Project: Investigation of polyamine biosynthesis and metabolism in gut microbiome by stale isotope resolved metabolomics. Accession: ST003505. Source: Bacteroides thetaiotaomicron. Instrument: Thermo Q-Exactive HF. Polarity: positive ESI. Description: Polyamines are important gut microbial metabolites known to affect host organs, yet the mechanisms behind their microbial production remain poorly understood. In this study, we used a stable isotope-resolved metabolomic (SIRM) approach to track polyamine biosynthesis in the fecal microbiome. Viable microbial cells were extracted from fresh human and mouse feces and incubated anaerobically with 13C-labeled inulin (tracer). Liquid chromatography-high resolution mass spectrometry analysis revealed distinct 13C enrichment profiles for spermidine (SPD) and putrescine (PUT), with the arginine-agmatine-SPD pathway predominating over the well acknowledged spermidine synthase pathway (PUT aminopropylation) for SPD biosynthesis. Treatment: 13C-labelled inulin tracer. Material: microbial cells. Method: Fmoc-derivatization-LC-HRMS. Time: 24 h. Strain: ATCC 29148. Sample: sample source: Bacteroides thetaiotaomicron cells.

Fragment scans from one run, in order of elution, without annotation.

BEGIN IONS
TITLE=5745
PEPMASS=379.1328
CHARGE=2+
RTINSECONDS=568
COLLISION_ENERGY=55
178.0779 75
179.0859 100
180.0890 15
192.0333 33
194.0490 55
195.0525 3
210.0440 11
212.0595 30
235.0757 4
238.0385 6
END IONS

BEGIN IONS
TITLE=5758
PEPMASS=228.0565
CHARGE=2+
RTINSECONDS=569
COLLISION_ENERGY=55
70.0659 8
107.0496 27
121.0652 8
165.0000 11
165.0699 8
178.0778 58
179.0858 100
180.0892 12
180.9945 7
196.9898 7
END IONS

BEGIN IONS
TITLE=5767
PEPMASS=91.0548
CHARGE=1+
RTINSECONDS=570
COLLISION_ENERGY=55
56.9657 1
64.0889 1
65.0394 21
77.9401 1
81.0623 1
91.0548 100
END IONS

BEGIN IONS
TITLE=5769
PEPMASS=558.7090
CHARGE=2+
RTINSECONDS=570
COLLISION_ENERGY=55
178.0779 55
179.0858 100
180.0891 12
192.0333 24
194.0490 54
210.0439 9
212.0596 29
235.0755 4
238.0388 6
360.1270 3
END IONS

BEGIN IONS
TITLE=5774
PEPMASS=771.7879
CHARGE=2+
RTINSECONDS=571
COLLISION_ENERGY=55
121.0651 33
178.0779 45
179.0858 100
180.0891 9
215.0493 21
216.0335 24
234.0440 12
261.0550 20
262.0391 12
287.0340 8
END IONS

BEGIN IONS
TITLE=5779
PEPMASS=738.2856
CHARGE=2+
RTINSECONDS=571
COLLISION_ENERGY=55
178.0779 58
179.0858 100
180.0891 15
192.0333 23
194.0490 58
195.0524 5
210.0439 8
212.0596 27
235.0755 5
238.0387 6
END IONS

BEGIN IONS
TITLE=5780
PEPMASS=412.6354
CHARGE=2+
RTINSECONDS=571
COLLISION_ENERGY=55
121.0651 7
174.0228 6
178.0779 57
179.0858 100
180.0891 13
192.0332 13
215.0493 12
216.0334 6
217.0650 8
261.0549 19
END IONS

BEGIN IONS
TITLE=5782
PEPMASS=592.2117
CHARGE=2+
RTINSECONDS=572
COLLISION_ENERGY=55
121.0651 26
178.0779 44
179.0858 100
180.0891 14
192.0334 7
215.0494 18
216.0335 19
234.0439 9
261.0550 19
262.0393 8
END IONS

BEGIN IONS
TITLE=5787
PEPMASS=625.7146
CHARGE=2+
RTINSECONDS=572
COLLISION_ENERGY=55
121.0651 15
178.0779 56
179.0858 100
180.0891 12
215.0494 19
216.0335 26
234.0441 14
261.0550 11
262.0391 12
287.0339 8
END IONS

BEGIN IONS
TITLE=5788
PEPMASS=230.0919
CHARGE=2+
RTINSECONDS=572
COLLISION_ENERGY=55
70.0659 23
116.0710 14
130.0654 20
159.0919 23
169.0762 24
170.0602 35
178.0779 38
179.0860 69
180.0891 13
185.0711 100
END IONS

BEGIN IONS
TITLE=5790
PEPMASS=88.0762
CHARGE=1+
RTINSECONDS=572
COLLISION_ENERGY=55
65.9852 1
88.0763 100
END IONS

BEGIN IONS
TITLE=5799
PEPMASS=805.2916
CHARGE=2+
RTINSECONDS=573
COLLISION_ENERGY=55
121.0651 20
178.0778 53
179.0857 100
180.0891 11
215.0492 21
216.0334 28
234.0439 17
261.0549 11
262.0388 14
287.0341 11
END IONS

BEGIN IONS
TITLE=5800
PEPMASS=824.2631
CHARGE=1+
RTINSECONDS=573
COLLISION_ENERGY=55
179.0860 17
206.0490 10
215.0493 52
216.0334 100
218.0490 29
233.0600 19
234.0439 51
259.0392 12
262.0388 31
280.0495 11
END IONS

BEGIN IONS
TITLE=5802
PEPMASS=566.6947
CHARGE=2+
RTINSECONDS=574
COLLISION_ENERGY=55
165.0702 7
178.0779 64
179.0859 100
180.0892 14
194.9742 5
210.0214 12
236.0007 7
239.0157 4
341.0621 4
358.0894 6
END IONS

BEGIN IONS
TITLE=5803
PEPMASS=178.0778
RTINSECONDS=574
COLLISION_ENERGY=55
152.0621 1
176.0623 1
178.0776 100
END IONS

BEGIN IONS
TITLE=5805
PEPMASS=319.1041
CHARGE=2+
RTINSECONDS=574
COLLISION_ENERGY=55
81.0705 10
95.0860 6
178.0779 79
179.0859 100
180.0893 13
192.0331 9
194.0491 7
241.0536 17
255.0328 8
273.0436 17
END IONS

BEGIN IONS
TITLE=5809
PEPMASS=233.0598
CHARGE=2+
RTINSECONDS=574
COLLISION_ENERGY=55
107.0496 19
130.0654 29
178.0779 62
179.0859 100
180.0891 13
215.0494 7
241.0537 8
243.0445 12
261.0548 18
273.0435 11
END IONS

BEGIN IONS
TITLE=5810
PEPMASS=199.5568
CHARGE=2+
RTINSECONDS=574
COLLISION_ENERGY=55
56.9656 6
178.0779 97
179.0860 100
180.0891 15
183.0331 8
192.0333 93
193.0370 7
194.0491 8
210.0439 38
233.0598 6
END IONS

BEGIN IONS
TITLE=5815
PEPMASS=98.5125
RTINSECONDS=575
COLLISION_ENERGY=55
56.9430 8
56.9656 100
72.9379 12
81.0707 4
87.0047 7
END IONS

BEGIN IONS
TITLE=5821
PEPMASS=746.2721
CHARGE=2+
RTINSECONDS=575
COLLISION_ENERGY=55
120.0811 4
121.0651 11
165.0702 5
178.0779 57
179.0858 100
180.0891 9
210.0214 9
236.0006 5
239.0158 3
358.0891 6
END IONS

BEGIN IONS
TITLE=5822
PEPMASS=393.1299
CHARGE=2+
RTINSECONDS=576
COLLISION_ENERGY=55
56.9656 10
121.0652 5
178.0540 8
178.0779 55
179.0859 100
180.0891 16
205.0760 6
222.0440 15
240.0538 5
304.8796 8
END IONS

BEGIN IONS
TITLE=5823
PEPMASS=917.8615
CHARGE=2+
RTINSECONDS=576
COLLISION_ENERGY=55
178.0779 54
179.0858 100
180.0890 14
192.0334 18
194.0490 54
210.0439 6
212.0596 24
235.0755 6
238.0388 7
360.1273 7
END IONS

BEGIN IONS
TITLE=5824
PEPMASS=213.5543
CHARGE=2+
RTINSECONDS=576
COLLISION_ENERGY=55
56.9656 17
91.0548 6
107.0496 16
178.0779 82
179.0861 100
180.0891 22
204.0333 15
222.0439 51
240.0549 6
245.0601 6
END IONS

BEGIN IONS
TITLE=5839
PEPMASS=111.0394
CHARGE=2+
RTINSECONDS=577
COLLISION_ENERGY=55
55.0551 45
66.0173 25
68.9979 34
69.0706 64
70.9425 47
81.1432 28
96.5315 50
105.0037 39
115.9646 24
203.8814 100
END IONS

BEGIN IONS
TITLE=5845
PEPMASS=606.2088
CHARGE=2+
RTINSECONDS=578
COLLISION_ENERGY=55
121.0651 20
178.0543 8
178.0779 49
179.0858 100
180.0891 13
215.0493 9
216.0334 13
222.0440 16
261.0551 7
273.0437 8
END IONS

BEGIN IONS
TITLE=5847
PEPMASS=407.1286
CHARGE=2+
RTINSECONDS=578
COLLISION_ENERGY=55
56.9656 9
177.0225 11
178.0779 69
179.0860 100
180.0891 18
195.0333 6
220.0284 6
222.0441 9
241.0537 10
273.0437 10
END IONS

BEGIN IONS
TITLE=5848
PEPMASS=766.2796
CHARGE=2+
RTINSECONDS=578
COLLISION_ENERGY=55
121.0651 34
177.0225 17
178.0779 44
179.0858 100
180.0891 10
220.0284 11
241.0536 15
253.0538 9
266.0339 11
273.0436 18
END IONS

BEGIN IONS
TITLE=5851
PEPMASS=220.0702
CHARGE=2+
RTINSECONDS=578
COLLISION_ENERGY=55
178.0779 61
179.0859 100
180.0891 15
183.0331 5
192.0333 84
193.0370 7
194.0491 13
201.0437 3
210.0439 31
212.0595 6
END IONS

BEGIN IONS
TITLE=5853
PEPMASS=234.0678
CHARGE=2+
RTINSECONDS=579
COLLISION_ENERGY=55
56.9656 15
178.0779 64
179.0859 100
180.0891 14
204.0334 25
222.0439 67
223.0475 6
227.0494 4
240.0545 8
245.0600 9
END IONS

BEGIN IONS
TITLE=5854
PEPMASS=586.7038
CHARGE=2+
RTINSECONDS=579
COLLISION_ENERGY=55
121.0651 27
177.0225 14
178.0779 46
179.0858 100
180.0891 12
220.0282 9
222.0440 7
241.0536 14
266.0340 8
273.0436 15
END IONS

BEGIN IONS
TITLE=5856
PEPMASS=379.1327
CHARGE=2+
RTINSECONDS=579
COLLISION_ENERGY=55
178.0779 73
179.0859 100
180.0891 13
192.0333 30
194.0491 48
202.6833 6
210.0439 14
212.0596 27
238.0386 5
304.8784 4
END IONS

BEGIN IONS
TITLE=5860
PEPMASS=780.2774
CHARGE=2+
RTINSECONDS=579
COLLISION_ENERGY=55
120.0811 27
121.0651 12
177.0225 15
178.0779 45
179.0857 100
180.0890 14
220.0282 10
241.0535 15
266.0337 9
273.0435 15
END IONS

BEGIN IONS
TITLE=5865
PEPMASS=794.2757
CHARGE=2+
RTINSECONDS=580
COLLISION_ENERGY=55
120.0811 35
177.0225 19
178.0778 54
179.0857 100
180.0890 14
220.0283 11
241.0535 18
253.0538 9
266.0337 11
273.0435 17
END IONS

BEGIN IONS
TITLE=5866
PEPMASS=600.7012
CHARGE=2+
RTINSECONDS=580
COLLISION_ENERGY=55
120.0811 30
177.0225 16
178.0778 52
179.0857 100
180.0890 11
220.0282 11
222.0440 8
241.0535 16
266.0337 9
273.0435 15
END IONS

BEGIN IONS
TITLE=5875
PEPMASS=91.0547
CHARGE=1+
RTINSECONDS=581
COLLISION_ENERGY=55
55.9575 1
56.9657 1
59.0887 1
62.0245 7
65.0394 19
65.8952 1
66.0137 1
72.0451 1
79.0256 1
91.0549 100
END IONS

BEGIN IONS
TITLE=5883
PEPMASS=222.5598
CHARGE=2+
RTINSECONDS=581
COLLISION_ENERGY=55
56.9656 61
58.0660 49
91.0548 66
119.0495 54
135.0442 56
143.9937 38
163.0392 37
165.0700 100
178.0780 39
179.0862 47
END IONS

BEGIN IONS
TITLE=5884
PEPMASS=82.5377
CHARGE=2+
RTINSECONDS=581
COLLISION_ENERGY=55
55.0551 34
56.9656 100
58.5053 7
67.5106 25
71.0298 39
76.5159 13
80.0581 10
82.5377 13
88.0237 9
100.0248 10
END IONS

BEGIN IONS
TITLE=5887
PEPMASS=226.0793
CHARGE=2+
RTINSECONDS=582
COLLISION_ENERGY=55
56.9656 66
94.0738 9
178.0777 43
179.0861 52
181.0650 12
204.0335 25
206.0665 37
222.0439 100
240.0544 12
245.0602 14
END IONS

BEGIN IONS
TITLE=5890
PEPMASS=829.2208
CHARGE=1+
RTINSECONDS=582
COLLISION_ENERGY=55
165.0700 100
166.0787 19
178.0778 18
179.0857 60
239.0154 39
255.0103 12
268.9898 28
269.0258 29
271.0054 11
287.0002 11
END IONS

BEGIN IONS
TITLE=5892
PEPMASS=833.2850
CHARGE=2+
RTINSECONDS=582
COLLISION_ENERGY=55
146.0602 17
178.0779 52
179.0857 100
180.0891 11
188.0708 17
215.0493 14
216.0334 19
234.0439 9
262.0388 10
287.0341 8
END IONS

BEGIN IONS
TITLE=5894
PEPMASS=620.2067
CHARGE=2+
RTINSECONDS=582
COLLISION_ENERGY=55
120.0811 14
146.0602 12
177.0225 10
178.0778 53
179.0858 100
180.0891 11
188.0708 9
216.0333 11
241.0536 10
273.0435 11
END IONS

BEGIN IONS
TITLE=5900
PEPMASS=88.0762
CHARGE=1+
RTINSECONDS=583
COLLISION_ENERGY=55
66.0751 1
66.0771 1
66.0906 1
66.0962 1
70.0660 1
88.0763 100
END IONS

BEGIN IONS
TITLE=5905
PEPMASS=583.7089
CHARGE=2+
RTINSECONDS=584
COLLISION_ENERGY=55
116.0710 8
120.0811 17
130.0653 9
178.0779 39
179.0858 100
180.0891 10
241.0536 7
253.0538 5
271.0640 5
273.0435 9
END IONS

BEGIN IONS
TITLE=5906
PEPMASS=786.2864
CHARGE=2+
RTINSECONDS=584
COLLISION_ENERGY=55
120.0811 46
165.0701 5
178.0780 46
179.0858 100
180.0891 13
206.0665 6
224.0770 6
242.0875 6
255.0869 9
280.0821 13
END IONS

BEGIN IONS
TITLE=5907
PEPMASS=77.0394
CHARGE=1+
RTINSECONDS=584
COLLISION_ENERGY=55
50.0160 31
51.0238 100
53.0394 17
68.3613 3
68.4052 4
68.4647 4
71.2884 4
71.2906 4
74.2234 4
77.0393 47
END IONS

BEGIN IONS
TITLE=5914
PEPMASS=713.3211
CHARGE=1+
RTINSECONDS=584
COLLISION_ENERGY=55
70.0658 4
86.0970 4
91.0548 4
93.0703 3
103.0547 2
121.0651 34
178.0779 45
179.0858 100
180.0897 7
END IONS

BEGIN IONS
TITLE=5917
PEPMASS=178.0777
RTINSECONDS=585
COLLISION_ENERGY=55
152.0621 1
176.0623 1
178.0776 100
END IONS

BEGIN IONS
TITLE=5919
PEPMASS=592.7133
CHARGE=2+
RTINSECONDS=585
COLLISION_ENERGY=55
120.0812 37
177.0226 11
178.0780 44
179.0858 100
180.0891 12
241.0536 9
255.0868 8
273.0437 10
274.0474 6
280.0824 9
END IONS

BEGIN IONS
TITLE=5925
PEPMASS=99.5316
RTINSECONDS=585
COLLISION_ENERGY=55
56.0504 6
58.0296 100
68.9507 3
68.9554 4
69.0343 64
70.0659 6
72.0452 5
77.8715 4
82.0659 18
84.9476 4
END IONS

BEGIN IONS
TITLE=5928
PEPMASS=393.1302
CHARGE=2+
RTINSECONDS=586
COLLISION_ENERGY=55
56.9656 15
176.0384 5
178.0541 12
178.0779 59
179.0859 100
180.0894 11
222.0439 18
240.0546 5
241.0536 5
273.0438 7
END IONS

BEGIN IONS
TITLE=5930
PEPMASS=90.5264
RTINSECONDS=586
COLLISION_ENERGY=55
56.9657 12
62.0245 65
65.0394 100
65.8956 6
66.0883 5
72.0452 15
72.9380 7
77.8845 5
87.0046 12
END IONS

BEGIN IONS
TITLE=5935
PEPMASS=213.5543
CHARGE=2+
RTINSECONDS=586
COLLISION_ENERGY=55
56.9656 19
178.0779 82
179.0860 100
180.0892 14
203.3547 7
204.0335 32
222.0440 67
223.0473 6
240.0546 10
304.8733 7
END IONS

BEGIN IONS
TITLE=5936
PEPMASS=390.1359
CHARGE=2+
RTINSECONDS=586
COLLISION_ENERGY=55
120.0811 24
121.0846 12
178.0780 61
179.0863 100
180.0892 62
203.0997 27
241.0536 10
255.0329 8
273.0439 15
304.8759 18
END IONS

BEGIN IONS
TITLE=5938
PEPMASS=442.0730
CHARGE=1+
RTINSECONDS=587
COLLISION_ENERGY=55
146.0602 4
165.0701 100
166.0782 5
178.0779 55
179.0861 58
193.1015 12
239.0155 24
268.9898 13
271.0055 6
287.0002 7
END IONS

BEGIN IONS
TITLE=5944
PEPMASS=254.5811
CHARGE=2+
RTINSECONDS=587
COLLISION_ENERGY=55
56.9656 10
178.0779 45
179.0858 100
180.0891 14
204.0335 26
222.0440 71
223.0475 6
227.0495 4
240.0546 10
245.0599 10
END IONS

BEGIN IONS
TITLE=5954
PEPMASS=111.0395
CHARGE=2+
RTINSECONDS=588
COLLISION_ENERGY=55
61.3810 43
66.4667 47
69.0341 44
69.0706 100
70.9426 57
71.7675 46
71.8516 44
96.5314 43
105.5367 51
198.7150 46
END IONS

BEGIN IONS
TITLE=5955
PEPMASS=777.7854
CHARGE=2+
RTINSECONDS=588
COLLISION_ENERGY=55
120.0811 29
177.0225 12
178.0779 51
179.0859 100
180.0892 18
220.0284 8
241.0536 16
253.0538 10
271.0645 9
273.0436 14
END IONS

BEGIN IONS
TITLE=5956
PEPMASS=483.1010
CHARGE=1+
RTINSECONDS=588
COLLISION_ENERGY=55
165.0701 100
166.0793 9
178.0779 48
179.0858 98
180.0891 10
239.0159 29
255.0102 7
268.9896 19
269.0261 10
271.0057 8
END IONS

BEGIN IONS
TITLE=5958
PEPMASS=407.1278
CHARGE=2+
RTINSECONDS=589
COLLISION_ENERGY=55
56.9656 9
177.0224 12
178.0780 68
179.0860 100
180.0891 14
220.0288 7
222.0440 11
241.0538 11
273.0438 13
304.8734 7
END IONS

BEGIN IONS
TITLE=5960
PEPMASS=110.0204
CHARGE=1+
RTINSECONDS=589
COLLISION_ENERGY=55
66.0638 19
67.0551 100
68.9529 81
69.0706 29
79.0549 24
86.9934 22
88.0050 24
97.0098 25
100.0249 27
105.0038 72
END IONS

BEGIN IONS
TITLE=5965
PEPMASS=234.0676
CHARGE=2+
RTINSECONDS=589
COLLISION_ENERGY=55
56.9656 15
165.0702 4
178.0779 66
179.0859 100
180.0891 15
204.0335 30
222.0440 75
223.0475 6
240.0544 10
245.0599 7
END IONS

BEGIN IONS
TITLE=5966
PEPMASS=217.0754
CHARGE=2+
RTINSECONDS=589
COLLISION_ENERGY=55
56.9656 36
138.9951 3
158.0491 6
160.0647 9
170.0492 5
178.0779 53
179.0859 100
180.0891 16
188.0597 9
206.0703 3
END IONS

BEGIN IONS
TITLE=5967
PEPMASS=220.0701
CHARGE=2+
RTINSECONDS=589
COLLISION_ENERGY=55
91.0548 7
178.0779 61
179.0859 100
180.0890 16
183.0331 6
192.0333 77
193.0369 6
194.0490 12
210.0440 31
212.0596 5
END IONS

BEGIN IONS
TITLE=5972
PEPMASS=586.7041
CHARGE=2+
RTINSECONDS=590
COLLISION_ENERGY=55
121.0651 22
177.0224 12
178.0778 46
179.0858 100
180.0891 13
220.0281 8
241.0534 12
253.0537 7
271.0641 7
273.0436 12
END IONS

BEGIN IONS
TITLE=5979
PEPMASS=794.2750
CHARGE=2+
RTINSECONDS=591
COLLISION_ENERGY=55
120.0811 34
177.0225 16
178.0779 54
179.0858 100
180.0891 14
220.0284 11
241.0535 17
253.0538 8
266.0337 11
273.0436 16
END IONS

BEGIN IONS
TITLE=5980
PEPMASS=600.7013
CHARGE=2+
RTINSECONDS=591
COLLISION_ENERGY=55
120.0811 32
177.0225 17
178.0779 52
179.0858 100
180.0891 13
220.0283 11
222.0440 8
241.0536 16
266.0338 9
273.0435 16
END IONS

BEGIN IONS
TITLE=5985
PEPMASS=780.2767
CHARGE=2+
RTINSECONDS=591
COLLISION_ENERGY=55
120.0811 25
177.0226 21
178.0779 47
179.0858 100
180.0892 13
220.0284 13
241.0536 31
253.0539 16
271.0644 14
273.0437 32
END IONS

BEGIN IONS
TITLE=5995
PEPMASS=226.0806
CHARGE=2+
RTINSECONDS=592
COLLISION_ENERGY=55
56.9656 76
165.0699 17
178.0780 59
179.0861 100
180.0890 22
204.0333 29
206.0665 33
222.0440 96
240.0544 13
245.0601 12
END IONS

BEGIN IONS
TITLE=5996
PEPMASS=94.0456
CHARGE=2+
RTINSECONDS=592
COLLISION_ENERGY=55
53.0395 29
67.0551 16
71.0299 11
77.0393 17
91.0018 14
91.0549 100
105.0452 29
121.9581 13
130.9585 14
148.9690 27
END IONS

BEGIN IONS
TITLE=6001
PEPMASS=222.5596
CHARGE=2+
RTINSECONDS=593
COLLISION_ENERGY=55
56.9657 46
58.0659 49
91.0549 77
119.0496 66
135.0444 73
163.0391 44
165.0701 96
167.0001 62
178.0781 77
179.0862 100
END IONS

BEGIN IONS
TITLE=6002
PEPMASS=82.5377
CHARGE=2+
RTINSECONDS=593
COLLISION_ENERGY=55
55.0551 23
56.9656 100
58.5055 14
67.5108 15
71.0299 30
76.5159 16
80.0351 6
82.5379 8
88.0237 5
100.0250 8
END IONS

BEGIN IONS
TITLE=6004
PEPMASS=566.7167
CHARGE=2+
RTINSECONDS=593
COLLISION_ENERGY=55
86.0971 5
120.0811 7
178.0779 45
179.0858 100
180.0891 12
189.0438 7
241.0537 13
253.0534 8
271.0645 7
273.0438 14
END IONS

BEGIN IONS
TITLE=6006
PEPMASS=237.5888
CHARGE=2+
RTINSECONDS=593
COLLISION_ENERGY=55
56.9656 25
158.0491 5
160.0647 8
170.0490 5
178.0779 33
179.0858 100
180.0891 12
188.0596 11
206.0703 5
224.0809 3
END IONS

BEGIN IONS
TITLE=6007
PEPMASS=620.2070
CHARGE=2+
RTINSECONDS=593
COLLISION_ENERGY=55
120.0810 13
146.0602 7
177.0226 9
178.0779 55
179.0858 100
180.0891 13
188.0706 8
216.0335 8
241.0538 10
273.0437 7
END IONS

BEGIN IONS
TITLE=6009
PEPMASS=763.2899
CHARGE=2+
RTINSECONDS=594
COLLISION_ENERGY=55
120.0811 10
121.0651 9
177.0225 8
178.0779 43
179.0858 100
180.0891 14
241.0537 16
253.0537 8
271.0641 8
273.0435 19
END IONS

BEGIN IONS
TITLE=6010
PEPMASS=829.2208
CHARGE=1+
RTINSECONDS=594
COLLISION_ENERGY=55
165.0701 100
166.0789 16
178.0779 24
179.0858 61
239.0155 42
255.0104 11
268.9898 28
269.0259 29
271.0055 9
287.0002 10
END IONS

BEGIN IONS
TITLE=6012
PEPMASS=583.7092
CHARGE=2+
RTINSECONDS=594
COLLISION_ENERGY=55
120.0811 18
177.0224 10
178.0778 51
179.0858 100
180.0890 11
220.0282 7
241.0535 14
253.0538 9
271.0644 9
273.0435 17
END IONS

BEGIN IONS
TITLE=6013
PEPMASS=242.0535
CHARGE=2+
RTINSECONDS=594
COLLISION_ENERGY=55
72.9380 5
91.0548 17
120.0811 5
165.0000 23
178.0778 81
179.0860 100
180.0890 14
192.0109 5
192.9953 7
220.0054 5
END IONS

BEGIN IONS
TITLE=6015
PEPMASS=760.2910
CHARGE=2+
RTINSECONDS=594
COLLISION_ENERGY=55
120.0811 15
177.0224 9
178.0779 48
179.0858 100
180.0889 10
189.0434 7
241.0536 13
253.0535 12
271.0641 11
273.0436 14
END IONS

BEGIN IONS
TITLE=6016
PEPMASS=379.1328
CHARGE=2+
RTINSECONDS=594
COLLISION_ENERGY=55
81.0704 5
178.0779 66
179.0859 100
180.0891 15
192.0332 17
194.0492 31
210.0437 9
212.0598 16
235.0759 4
238.0384 4
END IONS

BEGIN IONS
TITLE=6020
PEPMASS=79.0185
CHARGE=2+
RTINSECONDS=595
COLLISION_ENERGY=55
53.0394 35
71.3112 14
72.9379 20
77.5139 16
79.0220 16
80.9146 15
95.0497 100
105.0449 16
110.4833 15
112.5148 15
END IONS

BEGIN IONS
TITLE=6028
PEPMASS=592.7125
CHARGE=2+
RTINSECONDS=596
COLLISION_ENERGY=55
120.0811 33
177.0226 14
178.0779 44
179.0858 100
180.0892 14
220.0281 8
241.0539 14
242.0569 8
273.0437 15
280.0818 8
END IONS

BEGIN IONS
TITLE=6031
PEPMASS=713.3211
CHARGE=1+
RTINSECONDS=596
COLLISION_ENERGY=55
61.0267 5
98.9014 4
121.0652 29
178.0779 59
179.0858 100
180.0892 9
258.2268 4
372.8682 4
596.1951 5
700.5293 4
END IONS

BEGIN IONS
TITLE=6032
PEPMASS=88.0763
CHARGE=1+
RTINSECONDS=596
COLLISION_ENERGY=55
59.0092 1
65.8967 1
65.9141 1
70.0659 1
72.9051 1
88.0763 100
END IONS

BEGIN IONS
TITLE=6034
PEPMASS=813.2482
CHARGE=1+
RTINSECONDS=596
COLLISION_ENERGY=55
56.9656 61
177.0225 94
178.0779 35
179.0859 53
195.0331 56
220.0282 46
241.0535 92
255.0329 27
259.0643 29
273.0435 100
END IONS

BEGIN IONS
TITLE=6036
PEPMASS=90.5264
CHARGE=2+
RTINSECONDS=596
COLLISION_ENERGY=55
62.0245 35
65.0394 43
68.8241 15
72.0452 19
72.9379 25
87.0047 32
108.9588 16
113.9642 100
115.9645 29
131.9745 23
END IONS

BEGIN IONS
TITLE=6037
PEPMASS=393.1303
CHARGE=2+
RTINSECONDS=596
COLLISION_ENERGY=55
56.9656 13
176.0386 6
178.0542 11
178.0779 61
179.0859 100
180.0892 14
222.0439 21
240.0547 8
241.0536 10
273.0439 11
END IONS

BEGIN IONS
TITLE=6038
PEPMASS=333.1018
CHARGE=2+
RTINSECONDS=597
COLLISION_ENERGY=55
56.9656 7
110.0605 39
111.0638 4
178.0542 5
178.0779 56
179.0859 100
180.0891 20
202.1606 6
222.0441 7
304.8732 5
END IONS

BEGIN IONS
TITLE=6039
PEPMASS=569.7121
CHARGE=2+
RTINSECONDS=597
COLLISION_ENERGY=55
121.0652 20
177.0227 6
178.0779 54
179.0859 100
180.0892 14
189.0434 6
241.0539 13
253.0538 6
271.0644 8
273.0437 12
END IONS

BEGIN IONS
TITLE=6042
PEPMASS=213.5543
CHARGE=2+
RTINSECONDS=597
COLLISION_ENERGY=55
56.9656 24
177.0227 4
178.0779 94
179.0861 100
180.0892 16
204.0334 29
222.0439 84
223.0470 5
240.0543 10
245.0594 9
END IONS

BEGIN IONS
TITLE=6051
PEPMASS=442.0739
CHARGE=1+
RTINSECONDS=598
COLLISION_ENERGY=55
119.0860 5
165.0701 100
166.0732 5
178.0779 30
179.0859 47
180.0892 5
239.0155 22
268.9897 14
271.0054 7
287.0005 6
END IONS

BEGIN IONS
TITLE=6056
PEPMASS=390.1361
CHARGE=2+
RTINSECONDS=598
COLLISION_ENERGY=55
56.9656 9
178.0779 70
179.0860 100
180.0890 21
189.0435 7
241.0533 13
253.0535 7
259.0640 6
273.0435 14
304.8693 14
END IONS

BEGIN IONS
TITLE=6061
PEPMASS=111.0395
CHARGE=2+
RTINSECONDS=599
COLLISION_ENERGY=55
68.6895 49
69.0706 86
70.9426 86
88.0051 53
89.5846 50
96.5312 49
105.5365 56
128.7275 49
189.0105 51
207.6927 100
END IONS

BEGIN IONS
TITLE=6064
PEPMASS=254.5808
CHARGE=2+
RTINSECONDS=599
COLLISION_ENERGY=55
56.9656 11
178.0779 46
179.0858 100
180.0891 15
204.0334 25
222.0439 67
223.0476 6
227.0493 4
240.0546 9
245.0599 8
END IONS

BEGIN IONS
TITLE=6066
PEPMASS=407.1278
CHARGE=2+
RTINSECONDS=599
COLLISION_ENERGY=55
56.9656 11
177.0225 11
178.0779 63
179.0860 100
180.0891 13
220.0282 8
222.0440 11
241.0535 12
255.0333 6
273.0432 12
END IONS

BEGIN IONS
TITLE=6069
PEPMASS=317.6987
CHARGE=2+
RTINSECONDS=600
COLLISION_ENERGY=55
56.9657 100
95.0861 19
96.0450 29
97.9920 22
107.0860 24
109.1016 19
178.0783 45
179.0859 97
180.0891 23
229.1429 19
END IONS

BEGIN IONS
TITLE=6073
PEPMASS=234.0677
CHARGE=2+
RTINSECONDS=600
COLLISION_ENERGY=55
56.9656 15
178.0779 64
179.0859 100
180.0891 14
204.0335 29
222.0439 72
223.0475 6
227.0496 3
240.0545 10
245.0598 6
END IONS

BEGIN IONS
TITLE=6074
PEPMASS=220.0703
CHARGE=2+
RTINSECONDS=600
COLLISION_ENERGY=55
91.0548 5
178.0779 61
179.0859 100
180.0891 14
183.0332 5
192.0334 81
193.0371 5
194.0491 12
210.0440 31
212.0597 6
END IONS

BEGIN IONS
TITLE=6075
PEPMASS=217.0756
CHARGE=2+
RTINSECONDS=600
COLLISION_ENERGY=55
56.9656 34
138.9945 3
158.0490 4
160.0646 7
170.0493 3
178.0779 52
179.0859 100
180.0892 14
188.0597 9
203.0851 4
END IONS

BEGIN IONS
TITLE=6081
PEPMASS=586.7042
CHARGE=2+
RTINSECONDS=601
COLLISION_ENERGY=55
121.0652 19
177.0225 12
178.0780 46
179.0859 100
180.0892 13
195.0329 7
220.0284 7
222.0443 6
241.0536 12
273.0438 12
END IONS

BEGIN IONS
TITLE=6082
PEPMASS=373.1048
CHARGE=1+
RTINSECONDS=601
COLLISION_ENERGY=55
81.0707 2
88.0764 3
178.0780 57
179.0858 100
180.0891 9
273.0436 3
END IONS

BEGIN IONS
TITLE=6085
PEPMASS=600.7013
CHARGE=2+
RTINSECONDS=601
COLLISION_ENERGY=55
120.0812 29
177.0226 15
178.0779 55
179.0859 100
180.0892 12
195.0334 8
220.0283 10
241.0537 15
266.0340 9
273.0437 15
END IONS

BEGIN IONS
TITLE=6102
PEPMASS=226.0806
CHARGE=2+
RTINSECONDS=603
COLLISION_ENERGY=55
56.9656 67
178.0779 69
179.0859 100
180.0889 19
181.0648 18
184.1001 13
204.0334 29
206.0664 41
222.0439 89
245.0603 15
END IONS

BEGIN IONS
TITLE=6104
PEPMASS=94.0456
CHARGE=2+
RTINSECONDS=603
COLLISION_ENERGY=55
53.0394 45
67.0549 60
71.0299 100
80.0350 34
91.0018 41
91.0549 98
105.0453 23
121.9581 46
130.9586 43
148.9693 77
END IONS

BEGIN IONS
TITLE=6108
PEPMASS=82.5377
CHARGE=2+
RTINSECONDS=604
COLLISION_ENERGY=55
55.0551 27
56.0504 17
56.9656 100
63.3742 5
65.8788 5
67.5106 22
71.0298 32
76.5159 7
88.0237 6
100.0249 10
END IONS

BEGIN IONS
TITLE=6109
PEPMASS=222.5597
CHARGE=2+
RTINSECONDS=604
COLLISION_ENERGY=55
56.9656 26
91.0547 30
135.0443 18
165.0702 28
167.0005 32
178.0778 72
179.0860 98
196.0262 22
225.0430 100
227.0225 32
END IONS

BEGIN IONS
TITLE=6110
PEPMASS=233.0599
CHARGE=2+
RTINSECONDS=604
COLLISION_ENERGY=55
56.9656 10
107.0495 3
130.0655 4
178.0779 61
179.0857 100
204.0335 22
222.0439 55
227.0493 3
240.0546 7
245.0601 7
END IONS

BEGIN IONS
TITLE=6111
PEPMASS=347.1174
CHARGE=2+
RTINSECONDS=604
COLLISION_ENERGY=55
56.9657 7
81.0706 4
124.0759 4
178.0545 5
178.0779 54
179.0860 100
180.0893 20
205.9896 6
222.0446 6
304.8759 6
END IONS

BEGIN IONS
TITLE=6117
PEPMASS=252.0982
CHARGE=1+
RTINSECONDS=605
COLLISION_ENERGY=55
56.9656 9
178.0779 16
179.0859 21
188.0557 11
202.0760 20
206.0664 100
207.0506 6
207.0686 8
224.0767 9
229.0826 13
END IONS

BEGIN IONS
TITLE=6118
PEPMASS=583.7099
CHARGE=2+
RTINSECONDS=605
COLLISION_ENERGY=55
120.0811 12
177.0224 7
178.0779 46
179.0859 100
180.0892 13
189.0434 5
220.0283 5
241.0544 9
253.0542 4
273.0432 11
END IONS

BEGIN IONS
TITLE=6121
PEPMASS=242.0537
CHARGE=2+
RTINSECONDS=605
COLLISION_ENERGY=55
57.0707 7
84.9602 7
91.0548 16
107.0496 7
120.0811 7
164.9998 18
178.0780 70
179.0860 100
180.0891 12
192.9949 6
END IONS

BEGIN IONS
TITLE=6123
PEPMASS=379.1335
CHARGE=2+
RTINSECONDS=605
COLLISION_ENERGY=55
178.0778 64
179.0859 100
180.0890 16
192.0334 24
194.0490 35
203.5045 4
210.0436 10
212.0595 22
238.0391 5
304.8792 4
END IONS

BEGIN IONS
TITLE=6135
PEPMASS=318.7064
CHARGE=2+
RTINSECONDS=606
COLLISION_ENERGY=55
56.9657 99
81.0706 27
93.0704 19
95.0861 26
97.9918 20
107.0860 27
109.1017 23
135.1170 13
178.0780 73
179.0860 100
END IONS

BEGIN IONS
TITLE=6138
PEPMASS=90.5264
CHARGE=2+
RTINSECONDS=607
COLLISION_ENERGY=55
56.9656 3
72.0451 100
72.9379 3
73.0485 3
81.0517 2
87.0046 7
88.0049 2
113.9642 17
115.9645 6
131.9745 6
END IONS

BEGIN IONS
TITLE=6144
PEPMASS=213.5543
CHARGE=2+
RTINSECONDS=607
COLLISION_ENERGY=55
56.9656 22
84.9604 4
178.0780 88
179.0861 100
180.0889 13
204.0335 31
222.0440 80
223.0473 7
240.0546 14
245.0602 7
END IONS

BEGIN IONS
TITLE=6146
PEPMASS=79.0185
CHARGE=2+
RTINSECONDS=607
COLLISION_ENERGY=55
56.9657 73
63.5212 28
66.7482 28
67.5111 35
68.6397 35
68.7063 28
79.0219 57
90.9484 37
95.0498 100
113.9641 34
END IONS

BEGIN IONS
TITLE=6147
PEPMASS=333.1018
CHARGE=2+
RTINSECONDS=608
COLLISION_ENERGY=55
56.9656 13
110.0605 13
178.0542 4
178.0779 63
179.0859 100
180.0892 16
203.3321 9
222.0444 10
273.0440 4
304.8748 6
END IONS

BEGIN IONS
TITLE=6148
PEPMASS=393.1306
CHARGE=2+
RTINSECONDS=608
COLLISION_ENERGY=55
56.9657 14
57.0707 12
178.0539 10
178.0779 60
179.0860 100
180.0892 14
222.0437 16
240.0544 6
241.0531 11
273.0440 8
END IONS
